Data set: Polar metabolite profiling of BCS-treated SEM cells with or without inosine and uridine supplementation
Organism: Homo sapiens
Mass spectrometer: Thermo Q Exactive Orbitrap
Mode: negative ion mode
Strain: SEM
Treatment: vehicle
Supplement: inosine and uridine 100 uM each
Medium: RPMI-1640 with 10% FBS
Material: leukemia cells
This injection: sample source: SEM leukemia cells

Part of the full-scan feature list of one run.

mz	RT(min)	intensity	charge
94.981	0.96	3.6e6	-
94.981	1.34	3.9e6	-
94.981	1.60	3.7e6	1
325.184	1.84	5.1e6	-
283.264	1.88	1.5e7	1
311.169	1.88	4.1e6	1
255.233	1.90	2.3e7	1
227.202	1.92	1.9e7	1
94.981	1.92	4.7e6	-
820.574	1.92	2.6e6	1
846.592	1.93	2.1e6	-
248.080	1.95	1.8e6	-
885.554	1.97	6.5e6	1
379.027	1.97	2.2e6	-
352.971	1.99	4.4e6	1
788.549	1.99	3.8e6	1
423.020	1.99	3.2e6	-
347.034	1.99	2.3e6	-
424.991	2.01	5.2e7	-
335.017	2.01	8.8e6	1
349.009	2.01	7.0e6	1
351.979	2.01	6.8e6	1
423.026	2.01	4.2e6	-
151.982	2.01	2.2e6	-
423.034	2.01	1.7e6	-
848.008	2.03	3.3e7	-
152.990	2.03	1.3e7	-
276.987	2.03	3.3e6	1
422.972	2.03	2.9e6	-
318.998	2.03	2.2e6	-
408.981	2.05	6.8e6	1
224.003	2.05	2.1e6	-
422.996	2.07	6.5e8	1
379.006	2.07	5.9e8	1
226.018	2.07	1.6e8	1
153.998	2.07	1.1e8	1
333.014	2.07	8.3e7	1
306.985	2.07	5.3e7	1
350.975	2.07	4.6e7	-
242.013	2.07	3.0e7	1
